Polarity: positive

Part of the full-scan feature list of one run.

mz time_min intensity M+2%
115.966 3.98 2.1e1 -
582.166 4.00 2.4e1 -
112.017 4.01 1.5e1 -
652.813 4.03 3.8e1 -
114.973 4.03 1.4e1 -
207.145 4.03 1.3e1 -
117.955 4.03 1.3e1 -
112.958 4.03 1.4e1 -
127.075 4.03 1.1e1 -
561.028 4.04 1.7e1 -
112.021 4.04 1.6e1 -
245.188 4.05 6.8e1 -
587.140 4.06 4.1e1 -
595.165 4.07 3.3e1 -
111.980 4.07 1.3e1 -
727.216 4.08 6.3e1 -
1295.194 4.08 1.1e1 -
436.019 4.08 3.6e1 -
293.068 4.09 4.7e1 -
361.060 4.09 2.1e1 -
447.098 4.13 2.0e1 -
112.014 4.14 1.9e1 -
186.956 4.14 3.0e1 -
642.258 4.14 1.4e1 -
664.071 4.15 3.8e1 -
592.103 4.17 3.2e1 -
115.962 4.17 1.4e1 -
303.142 4.18 6.5e1 -
588.144 4.18 2.6e1 -
563.195 4.19 2.5e1 -
114.072 4.19 1.1e1 -
181.051 4.20 4.0e1 -
130.967 4.22 7.0e1 -
757.222 4.22 1.6e1 -
113.966 4.24 5.2e1 -
177.054 4.24 1.7e1 -
141.961 4.24 4.7e1 -
237.191 4.25 4.8e1 -
100.508 4.25 1.1e1 -
143.959 4.27 1.1e1 -
449.106 4.28 3.7e1 -
945.660 4.28 2.2e1 -
1211.317 4.29 6.5e1 -
1836.385 4.29 3.0e1 -
325.045 4.29 2.4e1 -
528.040 4.29 2.1e1 -
1244.260 4.30 6.8e1 -
529.031 4.30 3.8e1 -
594.178 4.30 3.0e1 -
648.581 4.30 2.7e1 -
110.019 4.31 1.5e1 -
435.227 4.31 1.4e1 -
128.952 4.32 6.1e1 -
787.233 4.32 1.3e1 -
339.077 4.33 2.7e1 -
145.927 4.34 1.6e1 -
611.165 4.35 2.1e1 -
112.018 4.36 2.0e1 -
141.958 4.37 4.3e1 -
741.196 4.37 2.0e1 -
171.996 4.37 1.3e1 -
395.096 4.38 3.7e1 -
105.035 4.38 3.3e1 -
771.207 4.41 2.8e1 -
337.051 4.41 2.1e1 -
1304.262 4.41 4.4e1 -
841.122 4.41 3.8e1 -
761.120 4.41 1.2e1 -
809.180 4.42 3.4e1 -
681.113 4.43 5.2e1 -
340.048 4.43 4.0e1 -
579.177 4.46 5.1e1 -
804.098 4.46 1.8e1 -
169.973 4.46 1.2e1 -
111.977 4.46 1.4e1 -
158.003 4.47 1.5e1 -
496.225 4.48 2.1e1 -
171.993 4.48 1.4e1 -
483.240 4.49 5.8e1 -
737.091 4.49 2.7e1 -
235.182 4.49 1.5e1 -
145.930 4.49 1.5e1 -
169.979 4.49 1.2e1 -
186.955 4.50 3.2e1 -
611.169 4.50 2.1e1 -
801.214 4.52 3.8e1 -
112.960 4.52 1.8e1 -
715.137 4.52 3.5e1 -
279.170 4.53 4.8e1 -
653.139 4.53 4.4e1 -
111.019 4.53 3.9e1 -
579.173 4.54 3.5e1 -
169.984 4.57 1.2e1 -
111.987 4.57 2.6e1 -
100.510 4.57 1.5e1 -
757.212 4.58 3.5e1 -
609.178 4.58 3.0e1 -
141.960 4.59 4.6e1 -
110.018 4.59 1.3e1 -
186.955 4.60 3.9e1 -
